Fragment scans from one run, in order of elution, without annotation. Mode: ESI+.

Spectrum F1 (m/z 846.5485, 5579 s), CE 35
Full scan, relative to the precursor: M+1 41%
mz 606.032 ab 18
mz 606.657 ab 14
mz 607.314 ab 16
mz 646.324 ab 73
mz 647.249 ab 21
mz 707.466 ab 17
mz 728.333 ab 12
mz 729.640 ab 13
mz 746.497 ab 82
mz 747.563 ab 100
mz 810.548 ab 22
mz 811.568 ab 23
mz 828.386 ab 41
mz 829.615 ab 87

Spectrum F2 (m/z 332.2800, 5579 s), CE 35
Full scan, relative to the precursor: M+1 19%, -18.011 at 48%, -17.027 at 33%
mz 155.022 ab 46
mz 227.134 ab 31
mz 253.192 ab 26
mz 256.222 ab 22
mz 265.228 ab 14
mz 279.184 ab 100
mz 281.003 ab 14
mz 283.107 ab 19
mz 286.835 ab 16
mz 291.112 ab 20
mz 296.263 ab 37
mz 297.117 ab 54
mz 300.952 ab 61
mz 315.314 ab 22

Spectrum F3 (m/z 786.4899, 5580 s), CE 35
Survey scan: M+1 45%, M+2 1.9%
mz 531.381 ab 9
mz 614.458 ab 18
mz 629.465 ab 19
mz 632.362 ab 16
mz 647.473 ab 11
mz 654.481 ab 21
mz 669.495 ab 25
mz 670.425 ab 33
mz 671.114 ab 9
mz 672.351 ab 9
mz 734.357 ab 9
mz 752.472 ab 63
mz 769.616 ab 32
mz 770.486 ab 100

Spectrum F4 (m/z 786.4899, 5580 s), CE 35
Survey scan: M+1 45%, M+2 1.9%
mz 313.195 ab 12
mz 628.453 ab 17
mz 643.465 ab 21
mz 645.682 ab 15
mz 646.547 ab 45
mz 655.400 ab 10
mz 668.520 ab 51
mz 669.475 ab 100
mz 725.858 ab 35
mz 732.593 ab 14
mz 751.372 ab 60
mz 752.150 ab 10
mz 768.386 ab 80
mz 769.387 ab 93

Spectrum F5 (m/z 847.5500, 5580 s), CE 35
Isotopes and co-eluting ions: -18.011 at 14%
mz 534.472 ab 13
mz 606.433 ab 36
mz 607.469 ab 14
mz 646.482 ab 99
mz 647.537 ab 17
mz 728.609 ab 26
mz 729.387 ab 11
mz 745.413 ab 18
mz 746.376 ab 100
mz 747.564 ab 95
mz 755.321 ab 23
mz 811.653 ab 27
mz 828.822 ab 70
mz 829.663 ab 38

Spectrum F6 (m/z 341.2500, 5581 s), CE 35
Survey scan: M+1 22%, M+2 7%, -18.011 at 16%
mz 135.019 ab 4
mz 168.995 ab 3
mz 172.958 ab 5
mz 187.133 ab 4
mz 210.993 ab 5
mz 247.189 ab 7
mz 287.054 ab 3
mz 299.233 ab 4
mz 305.341 ab 8
mz 323.246 ab 100

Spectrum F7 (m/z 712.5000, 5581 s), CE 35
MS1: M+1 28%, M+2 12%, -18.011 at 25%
mz 487.378 ab 37
mz 517.084 ab 45
mz 521.304 ab 39
mz 529.650 ab 38
mz 541.385 ab 86
mz 545.371 ab 71
mz 552.768 ab 44
mz 559.331 ab 50
mz 569.241 ab 44
mz 586.532 ab 58
mz 623.567 ab 45
mz 627.674 ab 48
mz 677.421 ab 90
mz 694.512 ab 100

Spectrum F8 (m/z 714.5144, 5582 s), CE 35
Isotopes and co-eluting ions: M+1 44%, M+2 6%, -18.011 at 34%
mz 236.860 ab 37
mz 421.422 ab 42
mz 519.280 ab 34
mz 543.599 ab 34
mz 564.526 ab 33
mz 573.780 ab 42
mz 643.572 ab 69
mz 650.037 ab 67
mz 657.711 ab 31
mz 661.359 ab 100
mz 679.029 ab 37
mz 679.699 ab 37
mz 696.123 ab 42
mz 697.716 ab 39

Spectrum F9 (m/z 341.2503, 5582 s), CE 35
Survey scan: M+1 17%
mz 142.885 ab 3
mz 173.005 ab 10
mz 211.097 ab 4
mz 247.219 ab 6
mz 295.297 ab 3
mz 305.225 ab 6
mz 323.322 ab 100

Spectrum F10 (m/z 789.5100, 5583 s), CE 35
mz 333.226 ab 15
mz 533.766 ab 15
mz 615.532 ab 22
mz 630.260 ab 30
mz 633.328 ab 15
mz 646.227 ab 14
mz 649.473 ab 22
mz 655.439 ab 36
mz 673.396 ab 21
mz 711.032 ab 15
mz 730.841 ab 12
mz 734.376 ab 13
mz 753.207 ab 61
mz 771.241 ab 100

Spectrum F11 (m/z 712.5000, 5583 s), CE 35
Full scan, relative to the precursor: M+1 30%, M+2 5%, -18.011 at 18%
mz 501.584 ab 42
mz 513.332 ab 61
mz 559.462 ab 68
mz 570.389 ab 36
mz 609.563 ab 80
mz 627.615 ab 79
mz 641.353 ab 37
mz 644.636 ab 56
mz 663.409 ab 38
mz 666.511 ab 63
mz 671.765 ab 43
mz 676.333 ab 36
mz 693.502 ab 58
mz 694.487 ab 100

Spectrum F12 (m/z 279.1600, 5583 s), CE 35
mz 94.982 ab 3
mz 148.993 ab 18
mz 155.078 ab 5
mz 166.980 ab 4
mz 169.086 ab 3
mz 204.795 ab 100
mz 219.087 ab 5
mz 221.225 ab 10
mz 223.093 ab 4
mz 237.237 ab 5
mz 243.298 ab 9
mz 261.196 ab 40

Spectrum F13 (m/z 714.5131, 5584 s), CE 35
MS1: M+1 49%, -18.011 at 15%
mz 398.375 ab 16
mz 503.453 ab 16
mz 521.266 ab 13
mz 533.527 ab 29
mz 545.540 ab 23
mz 547.641 ab 15
mz 559.520 ab 14
mz 587.606 ab 27
mz 629.430 ab 33
mz 647.607 ab 28
mz 661.670 ab 42
mz 679.530 ab 37
mz 696.306 ab 100
mz 697.601 ab 50

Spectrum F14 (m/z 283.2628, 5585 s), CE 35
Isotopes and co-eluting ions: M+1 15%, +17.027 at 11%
mz 94.965 ab 4
mz 100.994 ab 7
mz 114.991 ab 5
mz 121.022 ab 10
mz 135.032 ab 10
mz 138.943 ab 4
mz 149.060 ab 6
mz 163.133 ab 4
mz 169.035 ab 6
mz 183.072 ab 5
mz 225.057 ab 15
mz 239.267 ab 5
mz 247.278 ab 50
mz 265.139 ab 100

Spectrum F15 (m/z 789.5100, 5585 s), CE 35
mz 244.270 ab 6
mz 413.366 ab 10
mz 573.550 ab 11
mz 612.763 ab 7
mz 629.397 ab 5
mz 630.754 ab 22
mz 632.057 ab 6
mz 671.784 ab 32
mz 673.468 ab 6
mz 686.136 ab 16
mz 753.446 ab 100
mz 770.170 ab 26
mz 771.132 ab 38
mz 771.751 ab 39

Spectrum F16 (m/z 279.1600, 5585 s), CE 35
mz 119.007 ab 6
mz 137.084 ab 6
mz 148.914 ab 61
mz 154.970 ab 22
mz 167.015 ab 16
mz 169.031 ab 6
mz 175.092 ab 7
mz 177.040 ab 10
mz 219.268 ab 6
mz 221.234 ab 59
mz 235.138 ab 12
mz 237.218 ab 10
mz 243.988 ab 6
mz 261.258 ab 100

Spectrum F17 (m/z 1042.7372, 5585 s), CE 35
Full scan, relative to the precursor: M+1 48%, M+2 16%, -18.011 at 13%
mz 599.390 ab 18
mz 655.221 ab 16
mz 699.559 ab 24
mz 715.517 ab 100
mz 717.891 ab 18
mz 718.671 ab 24
mz 769.634 ab 49
mz 910.932 ab 14
mz 921.102 ab 16
mz 956.897 ab 30
mz 972.699 ab 24
mz 998.821 ab 14
mz 1007.454 ab 32
mz 1024.998 ab 25

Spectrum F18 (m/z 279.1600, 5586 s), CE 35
mz 95.012 ab 4
mz 149.033 ab 24
mz 154.899 ab 5
mz 203.165 ab 4
mz 204.833 ab 100
mz 221.228 ab 28
mz 222.959 ab 8
mz 237.273 ab 3
mz 261.164 ab 35

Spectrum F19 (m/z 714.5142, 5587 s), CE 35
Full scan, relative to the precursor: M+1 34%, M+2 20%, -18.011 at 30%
mz 365.419 ab 54
mz 381.424 ab 25
mz 396.990 ab 33
mz 472.403 ab 39
mz 475.713 ab 24
mz 525.460 ab 21
mz 539.791 ab 29
mz 629.245 ab 40
mz 661.609 ab 38
mz 679.555 ab 59
mz 682.683 ab 71
mz 685.890 ab 21
mz 696.313 ab 100
mz 697.155 ab 85

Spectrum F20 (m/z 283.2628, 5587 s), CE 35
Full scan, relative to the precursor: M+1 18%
mz 96.955 ab 4
mz 100.896 ab 11
mz 120.931 ab 5
mz 123.061 ab 5
mz 135.043 ab 6
mz 149.067 ab 11
mz 165.019 ab 8
mz 182.987 ab 4
mz 207.158 ab 4
mz 213.072 ab 4
mz 223.191 ab 5
mz 225.020 ab 18
mz 227.166 ab 4
mz 265.156 ab 100

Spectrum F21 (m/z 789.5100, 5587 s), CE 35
mz 374.076 ab 29
mz 604.867 ab 36
mz 612.293 ab 25
mz 615.626 ab 71
mz 617.725 ab 29
mz 629.694 ab 44
mz 630.433 ab 46
mz 655.419 ab 100
mz 673.283 ab 35
mz 695.503 ab 26
mz 752.495 ab 79
mz 753.383 ab 75
mz 771.000 ab 71
mz 771.625 ab 72

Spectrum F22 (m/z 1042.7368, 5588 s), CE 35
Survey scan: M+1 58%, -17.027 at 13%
mz 635.116 ab 22
mz 697.461 ab 28
mz 698.581 ab 100
mz 699.670 ab 29
mz 740.562 ab 6
mz 806.701 ab 10
mz 867.283 ab 22
mz 904.911 ab 14
mz 910.752 ab 9
mz 914.604 ab 23
mz 928.164 ab 22
mz 1006.061 ab 15
mz 1006.726 ab 30
mz 1026.016 ab 10

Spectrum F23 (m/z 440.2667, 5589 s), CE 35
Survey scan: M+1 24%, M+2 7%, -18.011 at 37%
mz 160.931 ab 18
mz 181.192 ab 12
mz 186.963 ab 21
mz 263.318 ab 28
mz 277.290 ab 19
mz 295.296 ab 19
mz 310.253 ab 17
mz 386.750 ab 27
mz 396.086 ab 28
mz 399.110 ab 14
mz 421.503 ab 66
mz 422.249 ab 100
mz 423.089 ab 13
mz 432.308 ab 11

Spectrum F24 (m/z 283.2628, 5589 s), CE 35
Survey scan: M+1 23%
mz 94.993 ab 6
mz 101.054 ab 6
mz 108.931 ab 5
mz 135.074 ab 12
mz 137.123 ab 4
mz 148.929 ab 9
mz 165.010 ab 6
mz 225.031 ab 29
mz 227.272 ab 4
mz 237.036 ab 4
mz 239.219 ab 7
mz 241.025 ab 4
mz 247.233 ab 43
mz 265.115 ab 100

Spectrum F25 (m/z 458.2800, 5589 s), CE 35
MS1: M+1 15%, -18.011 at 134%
mz 225.102 ab 31
mz 239.182 ab 20
mz 267.173 ab 13
mz 315.263 ab 19
mz 316.162 ab 50
mz 346.184 ab 40
mz 351.333 ab 22
mz 374.385 ab 30
mz 409.347 ab 72
mz 422.746 ab 51
mz 427.058 ab 26
mz 439.813 ab 85
mz 440.511 ab 100
mz 441.296 ab 35

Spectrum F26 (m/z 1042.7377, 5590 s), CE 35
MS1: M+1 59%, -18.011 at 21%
mz 603.846 ab 23
mz 630.330 ab 17
mz 696.743 ab 27
mz 699.550 ab 29
mz 713.475 ab 60
mz 716.867 ab 25
mz 717.697 ab 77
mz 731.546 ab 14
mz 732.540 ab 21
mz 734.521 ab 49
mz 741.422 ab 20
mz 928.823 ab 15
mz 954.617 ab 16
mz 1024.794 ab 100

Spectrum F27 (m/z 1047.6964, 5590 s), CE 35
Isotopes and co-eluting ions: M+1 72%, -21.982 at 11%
mz 661.694 ab 3
mz 703.569 ab 38
mz 717.581 ab 100
mz 719.383 ab 25
mz 720.081 ab 5
mz 721.532 ab 8
mz 735.574 ab 46
mz 746.137 ab 4
mz 750.675 ab 5
mz 921.509 ab 10
mz 947.673 ab 7
mz 961.678 ab 27
mz 1029.599 ab 5
mz 1030.648 ab 6

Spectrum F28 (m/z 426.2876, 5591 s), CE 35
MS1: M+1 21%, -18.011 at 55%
mz 135.074 ab 16
mz 203.007 ab 34
mz 208.192 ab 28
mz 209.266 ab 19
mz 314.160 ab 16
mz 365.243 ab 18
mz 366.287 ab 17
mz 377.238 ab 40
mz 395.391 ab 18
mz 398.329 ab 42
mz 406.312 ab 24
mz 407.297 ab 33
mz 408.356 ab 100
mz 409.475 ab 25

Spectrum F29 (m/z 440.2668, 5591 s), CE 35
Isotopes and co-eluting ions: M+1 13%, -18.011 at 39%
mz 148.967 ab 10
mz 172.982 ab 10
mz 183.853 ab 28
mz 231.171 ab 10
mz 241.257 ab 9
mz 277.264 ab 15
mz 281.067 ab 10
mz 357.211 ab 20
mz 378.441 ab 9
mz 386.936 ab 18
mz 391.292 ab 9
mz 422.063 ab 100
mz 422.925 ab 11
mz 425.465 ab 18

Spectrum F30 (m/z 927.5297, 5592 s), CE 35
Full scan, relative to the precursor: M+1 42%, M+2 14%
mz 473.340 ab 14
mz 513.299 ab 33
mz 586.917 ab 19
mz 597.712 ab 31
mz 605.552 ab 20
mz 608.316 ab 43
mz 724.690 ab 33
mz 730.306 ab 32
mz 781.131 ab 100
mz 909.379 ab 54

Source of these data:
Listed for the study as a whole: food metagenome, blank sample
Instrument: LTQ-FT (Thermo Fisher Scientific)
Sample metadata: food: Tofu; organism: food metagenome
Project: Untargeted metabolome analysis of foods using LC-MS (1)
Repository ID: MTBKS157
